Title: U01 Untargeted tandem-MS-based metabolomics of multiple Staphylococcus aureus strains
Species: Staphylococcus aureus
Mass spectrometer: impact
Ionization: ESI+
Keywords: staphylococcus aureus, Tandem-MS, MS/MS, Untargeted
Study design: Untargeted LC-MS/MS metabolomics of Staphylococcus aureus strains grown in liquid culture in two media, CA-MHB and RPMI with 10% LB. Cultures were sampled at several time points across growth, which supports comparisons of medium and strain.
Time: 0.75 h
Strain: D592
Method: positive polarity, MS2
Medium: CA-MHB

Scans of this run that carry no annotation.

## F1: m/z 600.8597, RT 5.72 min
strong (>30%): 155.079 229.154
medium (5-30%): 110.069 120.076 127.086 183.151 211.138 217.132 230.158 251.151 261.134 279.147 284.145 348.202 392.231 399.199 461.285 484.289

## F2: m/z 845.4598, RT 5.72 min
strong (>30%): 245.112 843.401
medium (5-30%): 229.154 244.136 246.114 296.199 340.162 342.181 453.250 455.263 537.297 583.325 584.331 635.354 653.364 654.365 749.430 827.422

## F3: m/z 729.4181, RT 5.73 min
strong (>30%): 199.107 200.139 227.103 229.154 245.120 342.181 344.182 455.271 472.294 583.324 584.325 638.348
medium (5-30%): 197.130 217.136 228.134 343.191 345.183 409.250

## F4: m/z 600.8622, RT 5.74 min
strong (>30%): 229.157
medium (5-30%): 110.068 120.083 127.086 155.081 183.149 199.112 211.140 217.136 223.165 230.154 251.149 302.141 348.202 374.213 433.296 461.309 489.288

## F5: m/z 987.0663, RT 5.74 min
strong (>30%): 245.112 583.322
medium (5-30%): 246.113 342.180 344.182 355.169 455.262 472.291 584.321 751.423 827.427 828.431 984.472 985.481
weak (<5%): 247.117 356.157 682.394 926.487

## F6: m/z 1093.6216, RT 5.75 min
strong (>30%): 344.181 926.495
medium (5-30%): 199.107 227.101 229.117 247.129 345.183 454.230 455.262 472.244 472.288 583.322 584.322 638.347 865.479 927.499 928.501 1032.614

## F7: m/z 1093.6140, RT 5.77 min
strong (>30%): 344.181 926.495
medium (5-30%): 227.103 345.184 454.231 455.262 472.239 583.322 584.325 638.350 865.477 927.497 928.501 1032.602
weak (<5%): 199.108 229.118 247.128 1033.608

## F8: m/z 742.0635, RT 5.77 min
strong (>30%): 200.140 666.027 666.362 666.695
medium (5-30%): 86.095 141.100 155.117 183.113 183.148 201.144 211.142 227.102 228.133 230.115 344.181 474.748 638.358 667.037

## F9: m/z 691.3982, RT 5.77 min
strong (>30%): 183.148 199.108 211.144 227.102 250.119 342.183 344.183 363.205 455.274 583.321 584.323
medium (5-30%): 195.111 217.134 222.124 245.125 326.209 345.187 427.275

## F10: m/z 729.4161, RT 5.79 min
strong (>30%): 199.106 200.138 227.102 342.180 344.180 455.263 583.320 638.348
medium (5-30%): 169.132 183.111 201.140 228.133 229.116 245.126 345.183 472.289 584.321 620.337

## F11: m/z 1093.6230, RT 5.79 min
strong (>30%): 344.181 926.495
medium (5-30%): 199.107 227.102 229.118 345.183 454.229 455.261 472.240 583.323 584.326 638.354 865.476 927.499 928.501 1032.611
weak (<5%): 342.181 1033.607

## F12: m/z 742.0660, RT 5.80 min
strong (>30%): 200.138 666.015 666.354
medium (5-30%): 86.095 141.099 155.116 183.109 183.146 201.140 211.138 227.106 228.131 230.115 344.178 474.742 633.660 666.682 667.022

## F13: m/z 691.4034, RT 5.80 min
strong (>30%): 199.105 217.130 227.102 245.126 342.180 344.179 455.266 583.319
medium (5-30%): 183.147 197.127 211.142 229.118 250.115 358.209 427.268 472.289 584.323 638.350

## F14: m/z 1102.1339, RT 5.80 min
strong (>30%): 344.180 926.492
medium (5-30%): 199.106 200.137 227.101 342.181 345.183 472.240 583.322 584.326 638.349 865.477 927.498 928.494 990.539 991.041 991.539 1032.601

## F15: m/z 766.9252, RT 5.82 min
strong (>30%): 169.131 227.101 310.137 344.180 381.210 409.207 508.275 583.322
medium (5-30%): 197.128 199.106 342.178 345.183 410.209 455.262 480.281 509.276 584.324 607.343

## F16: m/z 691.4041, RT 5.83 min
strong (>30%): 120.079 199.107 211.145 227.102 245.126 342.180 344.185 455.266 583.324 584.329
medium (5-30%): 183.148 217.133 229.120 308.193 358.216 427.274 472.293 638.349

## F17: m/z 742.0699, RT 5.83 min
strong (>30%): 200.139 666.016 666.353 666.687
medium (5-30%): 86.095 126.054 141.101 155.119 183.111 183.148 195.111 201.140 227.100 228.129 229.155 245.127 344.181 667.018

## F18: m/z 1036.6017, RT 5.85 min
strong (>30%): 344.183 926.502
medium (5-30%): 199.108 227.105 229.118 247.132 342.181 345.188 454.235 455.270 472.242 583.326 584.327 751.438 927.503
weak (<5%): 326.169 638.359 928.500

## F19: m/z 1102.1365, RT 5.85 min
strong (>30%): 344.184 926.506
medium (5-30%): 200.143 227.102 308.200 345.188 454.231 472.248 583.328 584.329 638.356 927.509 928.507 990.533 990.568 991.056 991.554 1032.620

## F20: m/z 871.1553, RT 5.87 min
strong (>30%): 227.103 344.181 583.326
medium (5-30%): 169.132 199.108 226.118 229.119 245.125 340.164 342.182 345.185 453.241 454.242 455.266 584.328 638.360 653.365 654.367

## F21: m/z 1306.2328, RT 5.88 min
strong (>30%): 344.183 583.329 926.506 927.514
medium (5-30%): 227.103 229.156 245.111 345.188 453.233 454.223 472.248 584.329 635.354 638.367 653.362 654.370 928.502 1033.608

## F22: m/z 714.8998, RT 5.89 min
strong (>30%): 155.081 183.147 227.100 229.155 230.114 383.228
medium (5-30%): 136.075 171.147 197.124 213.125 230.157 244.131 286.168 337.224 344.179 441.249 583.323 604.315

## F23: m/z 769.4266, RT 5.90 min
strong (>30%): 227.103 228.134 229.152 245.113 583.316
medium (5-30%): 120.080 199.104 200.137 211.142 230.113 310.208 342.177 344.184 455.261 472.284 555.317 584.328 711.423

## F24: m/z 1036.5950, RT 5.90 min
strong (>30%): 245.113 344.180 583.328 926.500
medium (5-30%): 199.107 227.105 229.117 229.156 342.179 345.186 455.265 472.236 584.326 638.352 827.421 828.432 927.494 1032.619

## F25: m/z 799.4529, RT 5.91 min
strong (>30%): 229.153 263.141 344.183 360.195
medium (5-30%): 183.153 199.111 211.144 215.138 227.100 230.119 245.112 342.185 361.192 409.267 537.292 583.324 584.343 638.352

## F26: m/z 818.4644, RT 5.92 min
strong (>30%): 199.105 227.099 344.179 583.316 710.413
medium (5-30%): 211.142 217.133 229.115 229.151 245.122 247.127 310.210 326.172 345.179 427.264 455.256 584.319 611.346

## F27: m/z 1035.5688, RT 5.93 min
strong (>30%): 245.112 583.324
medium (5-30%): 229.156 246.120 308.190 342.180 344.179 409.244 455.265 486.274 537.303 584.324 638.350 827.425 828.423 848.444 1032.599 1033.586

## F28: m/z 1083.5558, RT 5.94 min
strong (>30%): 344.179 583.323 638.346 926.491 1083.551
medium (5-30%): 227.102 245.106 337.217 345.182 365.215 519.295 584.320 609.335 639.343 848.437 927.499 1032.611 1033.606

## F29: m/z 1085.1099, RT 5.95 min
strong (>30%): 344.181 583.321 926.494 1083.544
medium (5-30%): 199.106 227.101 337.226 345.183 365.217 409.246 537.299 584.326 609.341 638.350 848.440 927.501 1032.601 1033.605

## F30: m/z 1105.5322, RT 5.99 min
strong (>30%): 1105.532
medium (5-30%): 229.160 230.110 261.131 294.138 314.122 330.193 344.181 383.234 537.301 583.296 584.321 927.507 1055.473 1064.596 1084.540 1085.576 1086.542

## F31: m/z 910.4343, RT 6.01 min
strong (>30%): 910.433
medium (5-30%): 229.153 360.204 649.336 797.357
weak (<5%): 120.080 183.152 227.106 230.157 245.126 286.182 368.160 383.229 384.234 405.223 579.277 702.339 794.425

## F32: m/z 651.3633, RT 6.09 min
strong (>30%): 183.147 211.143 298.168 326.162
medium (5-30%): 116.071 212.148 213.078 229.147 231.090 296.110 299.168 327.169 423.225
weak (<5%): 184.154 201.170 232.090 326.081 341.176

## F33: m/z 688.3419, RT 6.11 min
strong (>30%): 183.148 211.144 335.150 363.145
medium (5-30%): 116.070 184.152 212.146 229.153 250.061 268.070 326.206 327.208 336.151 364.147 460.197 461.197
weak (<5%): 269.077 573.279

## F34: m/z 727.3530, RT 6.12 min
strong (>30%): 183.149 211.143 374.161 402.153
medium (5-30%): 212.144 229.155 307.084 326.206 375.161 403.157 499.210
weak (<5%): 116.067 184.149 289.072 327.211 376.167 500.205 612.295

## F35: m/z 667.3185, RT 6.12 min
strong (>30%): 264.113 292.106 622.029
medium (5-30%): 116.072 185.071 243.140 265.123 292.031 331.205 333.135 333.168 363.113 437.195 438.206 456.036 540.009 623.039 665.437

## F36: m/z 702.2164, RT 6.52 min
strong (>30%): 223.062 299.058 355.070 359.029
medium (5-30%): 149.044 224.062 225.038 267.002 281.050 285.008 300.064 341.017 342.022 356.071 357.070 371.101 372.099 429.086

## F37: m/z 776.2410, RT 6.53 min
strong (>30%): 223.062 299.059 341.017 355.069 356.070 359.031 371.097
medium (5-30%): 167.057 224.063 225.044 267.000 281.050 285.008 357.067 361.022 372.105 373.100 429.083

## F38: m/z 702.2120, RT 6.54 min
strong (>30%): 223.064 299.061 355.071 356.069 359.030
medium (5-30%): 207.033 224.064 225.042 266.996 281.051 285.008 297.083 300.061 341.018 357.069 360.029 371.103 429.089

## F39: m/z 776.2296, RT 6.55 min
strong (>30%): 355.070 356.072
medium (5-30%): 223.064 225.047 267.002 281.053 285.013 297.084 299.063 300.059 341.019 357.062 359.028 360.034 371.100 415.038 429.086 445.121

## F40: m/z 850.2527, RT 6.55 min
strong (>30%): 355.070 371.101
medium (5-30%): 149.044 223.062 225.043 281.050 285.012 299.062 341.012 342.024 356.072 357.067 359.031 372.104 373.076 429.092 445.121 503.110

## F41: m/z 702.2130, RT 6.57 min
strong (>30%): 223.063 299.060 341.019 355.071
medium (5-30%): 149.043 225.044 266.999 281.052 285.005 286.009 297.077 342.022 356.068 357.065 359.028 360.027 371.101 429.092

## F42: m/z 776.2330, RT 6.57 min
strong (>30%): 223.063 299.061 355.072 356.072 359.031 371.103
medium (5-30%): 167.056 225.044 266.999 281.052 285.010 297.079 300.059 341.018 357.067 372.112 429.089 445.117

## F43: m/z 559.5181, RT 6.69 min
strong (>30%): 559.520
medium (5-30%): 93.073 198.989 211.043 286.018
weak (<5%): 274.104 310.243 377.137 474.262 483.161 557.657

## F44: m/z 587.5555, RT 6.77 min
strong (>30%): 587.547
medium (5-30%): 400.223 474.229 558.035 585.531 586.047
weak (<5%): 199.098 433.980 475.311

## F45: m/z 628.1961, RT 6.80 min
strong (>30%): 223.064 285.012 299.063 355.071 356.069
medium (5-30%): 207.034 224.064 225.043 267.000 281.050 282.050 297.082 341.017 357.069 359.029 371.102 372.101 429.088

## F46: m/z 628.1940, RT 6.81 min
strong (>30%): 223.064 225.043 285.011 299.062 355.070 356.069
medium (5-30%): 207.032 224.065 267.000 281.051 282.054 300.064 341.017 357.070 359.028 371.100 372.103 429.090

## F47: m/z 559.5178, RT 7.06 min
strong (>30%): 82.957 153.103 184.898 226.956 240.861 242.842 284.299 318.782 338.183 349.929 355.172 407.998 436.972 443.224

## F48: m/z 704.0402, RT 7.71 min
strong (>30%): 644.014
medium (5-30%): 341.918 384.032 385.250 602.035 645.014
weak (<5%): 329.880 477.984 500.866 650.588

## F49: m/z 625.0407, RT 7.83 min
strong (>30%): 622.029 623.035
medium (5-30%): 540.009
weak (<5%): 267.943 331.960 351.961 353.956 373.964 393.971 413.975 415.976 455.988 457.987 475.993 477.988 541.009 558.019 559.027

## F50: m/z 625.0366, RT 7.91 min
strong (>30%): 622.030
medium (5-30%): 477.992 540.007 623.033
weak (<5%): 289.942 331.954 351.960 393.968 413.983 415.977 455.988 475.996 478.994 541.012 558.016

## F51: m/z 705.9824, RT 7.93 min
strong (>30%): 644.008
medium (5-30%): 560.439 602.030 645.004 645.076 685.986 705.987
weak (<5%): 342.863 346.914 453.962 530.735

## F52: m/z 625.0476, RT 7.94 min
strong (>30%): 622.030 623.034
medium (5-30%): 540.011
weak (<5%): 331.957 351.965 393.973 413.978 415.971 455.991 475.995 477.993 541.011 558.019

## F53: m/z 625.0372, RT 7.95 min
strong (>30%): 622.035
medium (5-30%): 540.010 623.036
weak (<5%): 289.941 329.959 331.955 351.956 393.974 413.984 415.976 455.993 475.998 477.993 478.998 541.017 558.023

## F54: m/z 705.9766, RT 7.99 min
strong (>30%): 644.008 705.987
medium (5-30%): 86.095 236.965 268.948 279.117 285.067 545.093 602.028 602.389 621.993 639.961 645.017

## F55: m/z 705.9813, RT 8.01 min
strong (>30%): 644.011
medium (5-30%): 257.097 435.054 458.917 476.726 518.004 602.015 617.944 622.029 645.023 646.033 685.963 705.975
weak (<5%): 282.900 561.995 575.048 638.971

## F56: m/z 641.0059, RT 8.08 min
strong (>30%): 602.015
medium (5-30%): 157.134 356.879 374.926 427.933 437.803 452.055 453.131 514.780 542.022 626.709

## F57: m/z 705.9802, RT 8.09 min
strong (>30%): 644.011
medium (5-30%): 85.083 176.065 434.738 602.022 622.036 643.923 645.019 705.982
weak (<5%): 64.934 387.918 531.816 533.045 562.022

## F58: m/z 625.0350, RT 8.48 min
strong (>30%): 622.030 623.034
medium (5-30%): 540.007
weak (<5%): 269.939 289.943 331.953 351.962 393.973 413.978 415.975 455.987 475.996 477.992 541.011 558.019

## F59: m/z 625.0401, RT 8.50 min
strong (>30%): 622.031 623.034
medium (5-30%): 540.008
weak (<5%): 269.936 289.946 329.962 331.954 351.961 393.972 413.979 415.976 455.989 457.988 475.997 477.993 478.995 541.011 558.021

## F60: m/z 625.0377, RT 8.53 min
strong (>30%): 622.028 623.033
medium (5-30%): 477.992 540.006
weak (<5%): 269.938 289.943 331.955 351.958 353.959 393.975 413.978 415.977 455.989 475.994 478.988 541.011 558.015 559.018
